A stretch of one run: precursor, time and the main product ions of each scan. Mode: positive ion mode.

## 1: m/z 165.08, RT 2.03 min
80.98 (15), 94.94 (49), 108.95 (32), 119.13 (10), 121.01 (21), 121.84 (5), 123.02 (70), 137.08 (52), 146.91 (100), 164.86 (20)

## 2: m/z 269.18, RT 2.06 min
80.90 (14), 82.94 (55), 95.00 (11), 96.99 (100), 110.98 (85), 124.88 (29), 138.90 (14), 152.86 (11), 233.11 (12), 251.18 (36)

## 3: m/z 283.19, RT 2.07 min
94.96 (19), 96.97 (10), 108.98 (15), 111.03 (11), 135.06 (24), 149.04 (27), 163.02 (10), 165.16 (12), 247.29 (65), 265.27 (100)

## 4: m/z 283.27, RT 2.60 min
94.91 (20), 106.99 (11), 109.05 (10), 120.99 (18), 122.96 (9), 135.07 (31), 149.11 (27), 163.20 (10), 247.19 (65), 265.17 (100)

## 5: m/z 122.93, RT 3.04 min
66.83 (15), 78.85 (5), 80.89 (82), 94.91 (75), 103.94 (19), 104.97 (7), 105.91 (16), 123.08 (100)

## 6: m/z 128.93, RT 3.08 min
57.92 (28), 82.95 (11), 83.96 (95), 85.93 (100), 101.11 (20), 111.00 (56), 128.98 (82)

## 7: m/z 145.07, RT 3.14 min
57.94 (31), 71.99 (45), 72.97 (71), 83.94 (100), 99.89 (37), 100.88 (24), 103.88 (14), 126.99 (25), 127.91 (21), 145.01 (19)

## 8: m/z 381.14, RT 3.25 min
188.15 (11), 200.93 (42), 203.22 (5), 219.04 (100), 241.33 (5), 293.15 (7), 299.59 (10), 339.11 (6), 362.73 (11), 363.40 (36)

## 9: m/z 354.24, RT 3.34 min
273.25 (22), 284.99 (6), 312.62 (5), 313.24 (12), 330.49 (15), 331.14 (100)

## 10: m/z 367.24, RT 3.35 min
185.01 (63), 185.92 (22), 186.93 (45), 202.97 (100), 203.95 (28), 205.09 (93), 265.19 (10), 276.99 (24), 307.00 (23), 349.12 (53)

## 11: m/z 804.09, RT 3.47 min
309.21 (8), 325.17 (100), 470.93 (36), 477.46 (5), 478.51 (15), 479.19 (5), 561.01 (5), 624.74 (8), 772.68 (4), 786.58 (20)

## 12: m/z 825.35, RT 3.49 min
400.68 (5), 517.35 (4), 663.25 (16), 679.18 (100), 680.28 (15), 757.18 (8), 781.44 (5), 797.36 (16), 807.28 (19), 825.39 (10)

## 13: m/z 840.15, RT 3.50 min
370.06 (4), 377.99 (5), 531.28 (6), 532.15 (28), 659.45 (3), 677.36 (6), 678.29 (4), 693.45 (74), 694.22 (100)

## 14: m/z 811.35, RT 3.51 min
484.27 (4), 502.25 (3), 630.37 (5), 647.52 (4), 648.38 (15), 649.32 (4), 663.51 (36), 664.26 (100), 665.27 (31), 666.28 (5)

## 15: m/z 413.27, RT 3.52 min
173.05 (16), 181.51 (9), 250.17 (56), 253.97 (10), 263.21 (48), 271.14 (8), 331.04 (20), 331.79 (7), 336.19 (17), 340.23 (100)

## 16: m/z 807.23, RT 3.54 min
633.21 (5), 660.58 (12), 661.38 (11), 673.24 (4), 733.46 (15), 778.27 (8), 779.35 (100), 780.40 (24)

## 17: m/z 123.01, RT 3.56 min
66.82 (12), 78.75 (6), 80.84 (100), 81.94 (9), 94.93 (70), 100.14 (11), 105.10 (9), 113.59 (7), 122.95 (58)

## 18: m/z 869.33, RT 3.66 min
561.35 (7), 689.22 (7), 707.27 (26), 722.10 (7), 723.27 (100), 724.42 (30), 837.33 (9), 838.29 (15), 839.34 (17), 869.33 (13)

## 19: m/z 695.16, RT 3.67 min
370.20 (29), 371.14 (16), 377.95 (48), 379.10 (55), 389.11 (8), 515.25 (14), 531.54 (10), 532.26 (100), 533.16 (85), 677.31 (8)

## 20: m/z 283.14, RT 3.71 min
88.84 (20), 94.90 (21), 121.08 (17), 133.04 (24), 134.97 (37), 149.11 (17), 176.99 (24), 209.10 (17), 247.32 (51), 265.10 (100)

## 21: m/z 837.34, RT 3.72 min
657.42 (9), 663.30 (9), 673.27 (13), 675.32 (9), 677.30 (6), 691.30 (100), 692.36 (25), 809.39 (48), 810.42 (20), 837.33 (11)

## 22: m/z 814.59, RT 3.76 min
325.04 (31), 478.70 (8), 579.44 (6), 660.16 (13), 667.99 (40), 668.89 (23), 695.29 (45), 696.21 (15), 733.29 (8), 741.32 (100)

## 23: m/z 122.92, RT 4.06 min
56.92 (20), 66.81 (24), 78.87 (11), 80.93 (96), 93.24 (8), 95.00 (100), 104.15 (7), 104.91 (3), 119.85 (6), 123.04 (56)

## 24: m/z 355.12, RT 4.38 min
267.05 (6), 268.95 (18), 284.86 (99), 313.26 (6), 331.05 (100), 332.18 (25), 339.14 (4)

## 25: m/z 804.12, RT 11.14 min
309.17 (13), 325.16 (100), 326.13 (7), 470.15 (14), 471.01 (39), 478.28 (35), 478.91 (46), 624.46 (17), 777.54 (6), 786.52 (7)

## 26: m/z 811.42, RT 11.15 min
502.28 (3), 630.44 (6), 647.29 (3), 648.33 (14), 649.37 (6), 663.31 (22), 664.33 (100), 665.29 (37), 666.32 (6), 811.37 (5)

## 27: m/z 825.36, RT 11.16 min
663.68 (9), 678.73 (30), 679.39 (100), 680.33 (17), 752.14 (9), 752.92 (7), 769.71 (6), 781.42 (13), 797.32 (7), 807.35 (41)

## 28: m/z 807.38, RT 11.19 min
633.32 (4), 661.24 (15), 673.39 (4), 733.30 (8), 733.95 (4), 734.56 (3), 779.26 (100), 780.35 (28)

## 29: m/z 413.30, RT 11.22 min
173.12 (10), 181.81 (8), 250.22 (39), 254.08 (10), 262.96 (39), 263.64 (7), 271.31 (8), 331.24 (24), 336.25 (14), 340.16 (100)

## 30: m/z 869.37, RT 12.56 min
543.36 (4), 561.21 (6), 689.34 (8), 690.31 (4), 707.34 (18), 708.43 (6), 723.31 (100), 724.42 (35), 837.29 (3), 869.35 (9)

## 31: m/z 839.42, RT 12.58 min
513.30 (4), 531.24 (3), 659.39 (6), 677.29 (16), 678.25 (7), 693.25 (100), 694.38 (28), 839.35 (10)

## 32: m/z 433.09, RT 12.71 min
278.99 (16), 283.08 (79), 293.23 (20), 301.08 (97), 305.05 (8), 323.11 (100), 369.06 (7), 379.22 (29), 397.12 (26), 415.24 (74)

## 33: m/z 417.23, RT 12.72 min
267.07 (78), 279.04 (11), 285.05 (100), 286.11 (13), 307.09 (10), 317.05 (10), 335.26 (20), 363.22 (12), 381.16 (30), 399.12 (47)

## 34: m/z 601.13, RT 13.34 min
433.11 (4), 451.13 (5), 463.22 (5), 509.30 (13), 551.19 (29), 565.23 (5), 569.20 (18), 571.04 (4), 582.59 (9), 583.21 (100)

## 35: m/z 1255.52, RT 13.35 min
651.25 (6), 709.25 (5), 947.45 (4), 1075.35 (6), 1093.31 (21), 1094.46 (8), 1109.35 (100), 1110.40 (48), 1255.36 (29)

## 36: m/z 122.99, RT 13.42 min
67.01 (11), 78.19 (12), 80.89 (99), 81.96 (14), 94.99 (100), 99.79 (15), 100.42 (6), 105.02 (7), 111.73 (4), 122.95 (86)

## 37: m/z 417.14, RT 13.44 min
267.07 (66), 279.00 (9), 285.06 (100), 307.12 (8), 317.23 (7), 335.13 (15), 353.20 (11), 363.26 (10), 381.14 (33), 399.11 (35)

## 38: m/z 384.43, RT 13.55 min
155.29 (62), 176.98 (80), 221.26 (84), 226.21 (51), 243.03 (59), 326.27 (100), 327.24 (54), 337.31 (51), 366.35 (55), 367.33 (93)

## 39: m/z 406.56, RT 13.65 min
176.96 (51), 198.94 (28), 220.98 (94), 243.13 (25), 349.17 (38), 362.31 (22), 384.28 (21), 388.17 (51), 389.19 (100), 397.69 (26)

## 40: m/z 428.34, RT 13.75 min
185.04 (63), 199.00 (22), 202.88 (100), 243.00 (26), 315.15 (81), 316.13 (25), 358.85 (21), 403.90 (26), 406.09 (37), 410.56 (24)

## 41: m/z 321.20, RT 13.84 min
292.17 (100), 293.24 (6), 304.19 (7), 307.19 (7), 318.09 (18), 319.10 (10), 321.17 (12)

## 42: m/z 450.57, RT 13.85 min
176.96 (40), 199.11 (100), 221.12 (71), 243.11 (64), 265.17 (73), 349.36 (40), 384.83 (43), 393.37 (90), 406.39 (39), 433.28 (43)

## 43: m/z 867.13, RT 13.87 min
508.16 (14), 653.29 (34), 669.11 (13), 687.16 (77), 688.25 (42), 813.30 (19), 815.29 (19), 831.23 (37), 833.24 (57), 849.13 (100)

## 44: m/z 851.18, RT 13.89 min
509.34 (8), 653.27 (29), 671.17 (39), 688.34 (22), 689.30 (13), 797.28 (21), 814.59 (10), 815.27 (60), 832.56 (28), 833.26 (100)

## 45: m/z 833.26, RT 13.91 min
617.32 (4), 635.24 (40), 653.27 (63), 671.34 (34), 761.26 (9), 779.22 (9), 797.33 (30), 815.18 (100), 816.13 (4), 833.60 (28)

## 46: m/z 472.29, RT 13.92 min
199.28 (59), 221.02 (48), 265.29 (51), 326.85 (48), 383.29 (64), 427.41 (48), 428.40 (100), 445.31 (54), 453.28 (72), 462.60 (78)

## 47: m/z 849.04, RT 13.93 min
507.21 (10), 508.29 (5), 635.13 (5), 669.34 (9), 670.31 (5), 687.24 (100), 790.52 (19), 791.65 (9), 831.24 (32), 832.28 (7)

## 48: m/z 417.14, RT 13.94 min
267.04 (75), 279.11 (9), 285.06 (100), 293.04 (7), 317.15 (9), 335.05 (20), 353.24 (10), 363.17 (13), 381.15 (32), 399.20 (31)

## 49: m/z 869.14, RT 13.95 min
654.31 (24), 670.20 (24), 687.34 (21), 688.20 (74), 689.28 (16), 816.16 (23), 832.21 (34), 833.39 (22), 834.20 (40), 850.06 (100)

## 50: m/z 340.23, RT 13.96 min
295.15 (12), 296.17 (7), 323.14 (18), 324.12 (100), 325.14 (51), 326.23 (7), 340.16 (3)

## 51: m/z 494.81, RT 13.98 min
177.01 (45), 199.11 (40), 221.01 (52), 265.24 (60), 434.92 (47), 452.65 (72), 459.24 (91), 476.28 (49), 477.25 (50), 485.33 (100)

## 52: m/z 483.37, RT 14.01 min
166.08 (28), 188.00 (53), 210.06 (100), 231.98 (69), 253.94 (41), 261.21 (17), 275.88 (36), 439.45 (18), 461.62 (33), 473.93 (19)

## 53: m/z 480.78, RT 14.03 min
199.09 (17), 220.90 (19), 243.09 (11), 251.58 (11), 265.20 (17), 428.26 (13), 436.63 (15), 463.44 (12), 472.18 (100), 473.00 (14)

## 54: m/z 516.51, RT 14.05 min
177.01 (100), 221.20 (65), 345.89 (47), 397.45 (66), 428.31 (74), 441.80 (69), 480.02 (48), 489.24 (57), 494.45 (58), 516.44 (51)

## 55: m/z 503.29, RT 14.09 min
177.15 (17), 199.14 (15), 221.02 (37), 229.51 (19), 243.04 (21), 250.97 (12), 450.45 (14), 472.27 (14), 493.73 (30), 494.41 (100)

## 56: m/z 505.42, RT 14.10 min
165.97 (40), 177.07 (29), 187.95 (94), 209.95 (100), 221.18 (27), 231.91 (100), 254.02 (71), 276.00 (63), 461.25 (33), 483.22 (35)

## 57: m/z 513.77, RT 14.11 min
187.92 (4), 232.24 (9), 254.02 (9), 276.14 (11), 320.16 (4), 461.40 (3), 483.33 (7), 495.22 (4), 505.22 (100), 505.96 (14)

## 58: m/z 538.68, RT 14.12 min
221.09 (9), 264.98 (8), 478.13 (7), 481.42 (24), 495.64 (7), 502.30 (10), 507.47 (19), 518.78 (7), 521.29 (41), 538.42 (100)

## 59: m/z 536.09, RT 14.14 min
188.05 (4), 210.01 (11), 232.10 (8), 253.97 (11), 276.02 (12), 298.00 (9), 319.95 (4), 483.55 (5), 526.85 (8), 527.50 (100)

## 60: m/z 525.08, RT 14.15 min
176.96 (22), 199.05 (20), 221.12 (45), 229.61 (28), 251.72 (15), 264.95 (15), 506.17 (36), 507.29 (36), 516.24 (100), 516.87 (34)

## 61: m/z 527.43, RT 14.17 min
165.89 (25), 177.12 (20), 188.05 (78), 210.00 (93), 231.99 (100), 254.06 (73), 275.99 (38), 349.43 (22), 483.48 (27), 505.34 (31)

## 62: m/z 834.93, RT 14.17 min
635.26 (11), 636.23 (35), 654.21 (45), 655.36 (47), 672.31 (29), 798.35 (25), 799.32 (9), 816.23 (100), 817.22 (26), 834.62 (27)

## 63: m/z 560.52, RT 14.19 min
285.34 (8), 298.58 (13), 495.67 (13), 532.96 (8), 540.79 (9), 541.78 (11), 542.75 (15), 543.37 (8), 550.89 (38), 560.39 (100)

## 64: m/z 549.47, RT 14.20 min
176.90 (20), 188.04 (45), 210.07 (52), 231.06 (16), 232.09 (100), 254.01 (58), 276.19 (17), 331.36 (17), 349.26 (23), 527.45 (27)

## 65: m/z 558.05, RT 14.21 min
210.13 (8), 232.07 (12), 254.21 (12), 276.09 (12), 298.14 (8), 496.24 (5), 505.50 (9), 527.47 (10), 548.92 (12), 549.55 (100)

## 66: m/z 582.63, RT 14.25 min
199.18 (6), 510.54 (8), 536.34 (6), 543.71 (6), 545.98 (15), 560.46 (9), 564.16 (6), 565.13 (7), 573.57 (7), 582.52 (100)

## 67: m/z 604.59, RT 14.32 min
440.23 (7), 450.84 (7), 546.09 (9), 569.51 (6), 578.28 (4), 582.82 (18), 588.16 (6), 590.56 (11), 592.58 (5), 604.48 (100)

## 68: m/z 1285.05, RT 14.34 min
941.74 (13), 1086.25 (48), 1087.17 (10), 1103.14 (10), 1104.15 (51), 1232.07 (33), 1248.13 (40), 1249.65 (14), 1250.29 (41), 1266.08 (100)

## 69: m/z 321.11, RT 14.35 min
275.14 (3), 292.08 (100), 304.21 (6), 318.09 (35), 319.17 (60), 321.11 (40)

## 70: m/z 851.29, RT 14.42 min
508.21 (10), 509.26 (10), 654.20 (8), 687.34 (32), 688.24 (100), 689.18 (36), 712.22 (8), 816.25 (13), 832.19 (9), 833.08 (8)

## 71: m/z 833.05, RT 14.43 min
509.24 (5), 617.39 (4), 635.27 (23), 652.56 (5), 653.24 (22), 671.28 (100), 695.26 (8), 779.26 (8), 797.22 (18), 815.29 (52)

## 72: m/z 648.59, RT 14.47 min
199.11 (20), 221.00 (66), 353.07 (20), 397.22 (19), 485.50 (23), 486.23 (28), 626.30 (37), 627.00 (41), 631.32 (18), 648.51 (100)

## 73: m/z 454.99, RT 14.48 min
193.01 (46), 297.28 (36), 323.24 (42), 349.14 (59), 393.26 (39), 410.34 (36), 436.37 (43), 437.31 (79), 446.28 (100), 446.90 (75)

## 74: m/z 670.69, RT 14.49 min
199.12 (8), 264.95 (7), 491.35 (7), 509.09 (20), 617.14 (12), 626.68 (8), 635.18 (8), 652.41 (10), 653.38 (11), 670.57 (100)

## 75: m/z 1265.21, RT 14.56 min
923.33 (41), 1068.31 (30), 1085.32 (29), 1102.47 (42), 1103.29 (89), 1213.28 (36), 1228.19 (98), 1229.44 (33), 1246.39 (63), 1247.25 (100)

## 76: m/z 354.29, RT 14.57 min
309.20 (4), 310.12 (18), 324.27 (4), 331.08 (15), 338.25 (29), 339.26 (100), 354.35 (8)

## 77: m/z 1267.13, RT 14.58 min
924.20 (10), 1068.19 (5), 1069.29 (7), 1085.29 (5), 1086.16 (22), 1087.19 (7), 1104.29 (33), 1214.04 (7), 1230.32 (15), 1248.24 (100)

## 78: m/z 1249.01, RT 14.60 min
668.37 (25), 687.49 (54), 730.23 (33), 924.40 (37), 1013.01 (26), 1068.32 (59), 1069.46 (26), 1086.22 (100), 1194.33 (45), 1230.46 (86)

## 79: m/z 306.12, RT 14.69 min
278.08 (100), 279.09 (11), 306.10 (11)

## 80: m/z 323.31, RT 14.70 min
292.19 (7), 293.40 (16), 294.10 (100), 305.34 (5), 306.21 (6), 308.25 (7), 309.07 (6), 320.14 (15), 321.19 (16), 323.13 (15)

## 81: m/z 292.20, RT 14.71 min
235.07 (1), 250.11 (1), 262.12 (2), 263.21 (5), 264.07 (6), 265.12 (7), 277.09 (7), 278.14 (13), 290.28 (1), 292.16 (100)

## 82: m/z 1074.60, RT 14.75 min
911.35 (36), 940.30 (31), 941.03 (41), 1000.44 (48), 1009.47 (18), 1036.10 (14), 1056.22 (20), 1057.03 (100), 1060.83 (42), 1069.07 (20)

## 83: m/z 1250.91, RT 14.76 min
907.27 (11), 908.39 (16), 1033.81 (18), 1052.19 (30), 1069.49 (24), 1070.29 (100), 1088.21 (25), 1196.51 (22), 1214.31 (58), 1232.07 (97)

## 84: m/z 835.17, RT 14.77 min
418.48 (11), 620.44 (10), 638.06 (9), 792.17 (15), 797.36 (10), 798.76 (23), 816.21 (40), 817.22 (100), 826.25 (13), 835.42 (49)

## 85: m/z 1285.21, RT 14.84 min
706.11 (9), 1069.31 (10), 1086.13 (12), 1104.17 (22), 1211.95 (10), 1214.31 (21), 1232.18 (17), 1248.26 (30), 1250.09 (31), 1266.13 (100)

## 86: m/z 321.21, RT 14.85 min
292.16 (100), 293.17 (5), 303.12 (3), 304.18 (6), 318.10 (18), 319.10 (17), 321.10 (19)

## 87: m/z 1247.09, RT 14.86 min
887.28 (22), 905.36 (46), 971.56 (22), 1049.54 (62), 1066.96 (77), 1084.40 (41), 1162.53 (34), 1186.82 (16), 1211.32 (100), 1228.98 (80)

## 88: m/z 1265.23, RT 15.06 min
743.38 (47), 906.51 (43), 1068.50 (61), 1085.22 (97), 1102.52 (80), 1103.38 (60), 1212.49 (52), 1229.41 (65), 1247.55 (60), 1249.26 (100)

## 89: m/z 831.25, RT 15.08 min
431.24 (4), 509.13 (4), 575.33 (6), 633.20 (11), 651.19 (100), 669.20 (57), 693.21 (9), 777.36 (5), 795.33 (9), 813.31 (14)

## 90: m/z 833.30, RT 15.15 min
634.22 (10), 651.27 (21), 652.22 (100), 653.27 (43), 669.30 (11), 670.34 (51), 671.31 (21), 694.40 (10), 814.21 (24), 815.25 (12)

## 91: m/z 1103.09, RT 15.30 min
761.29 (37), 829.41 (30), 922.60 (29), 923.24 (100), 940.19 (19), 996.78 (22), 1066.96 (35), 1067.56 (26), 1085.03 (52), 1103.24 (23)

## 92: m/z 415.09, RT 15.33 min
209.03 (5), 255.09 (5), 283.09 (15), 319.20 (6), 337.15 (28), 349.08 (39), 379.15 (45), 396.58 (7), 397.19 (100), 414.90 (45)

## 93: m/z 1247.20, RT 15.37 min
887.33 (44), 905.32 (67), 1031.42 (26), 1049.30 (75), 1067.24 (100), 1085.25 (28), 1193.39 (15), 1211.20 (73), 1223.67 (11), 1229.14 (94)

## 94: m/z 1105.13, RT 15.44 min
525.20 (9), 761.26 (12), 762.18 (40), 906.29 (34), 923.27 (15), 924.15 (100), 942.24 (30), 1050.13 (12), 1068.18 (28), 1086.04 (84)

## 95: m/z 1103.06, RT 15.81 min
586.78 (29), 703.44 (49), 778.28 (27), 861.67 (22), 955.20 (43), 983.48 (98), 984.57 (40), 1066.17 (21), 1081.41 (100), 1082.89 (36)

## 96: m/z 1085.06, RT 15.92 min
743.49 (9), 759.23 (7), 761.37 (37), 887.23 (8), 905.32 (17), 923.13 (100), 946.95 (7), 947.56 (8), 1049.29 (17), 1067.19 (32)

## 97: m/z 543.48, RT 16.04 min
353.10 (17), 430.43 (11), 439.29 (10), 469.49 (16), 490.37 (10), 520.50 (11), 525.25 (20), 526.09 (12), 534.23 (100), 535.08 (16)

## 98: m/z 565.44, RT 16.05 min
376.32 (6), 433.33 (8), 477.42 (6), 499.25 (6), 507.18 (12), 534.56 (7), 547.43 (27), 556.32 (100), 562.11 (6), 565.48 (8)

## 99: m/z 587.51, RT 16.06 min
309.10 (9), 311.22 (9), 323.18 (8), 424.00 (8), 485.91 (17), 534.06 (11), 555.63 (9), 569.30 (12), 578.32 (100), 587.71 (20)

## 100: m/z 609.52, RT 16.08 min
477.24 (25), 489.61 (16), 520.79 (20), 549.42 (18), 551.45 (18), 586.96 (22), 591.26 (56), 600.23 (100), 600.92 (19), 609.52 (83)

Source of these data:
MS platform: LTQ XL
This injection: run type: standard
Project: Analysis of botanicals and botanical supplements by LC-MS/MS-based molecular networking: approaches for annotating plant metabolites and authentication
Repository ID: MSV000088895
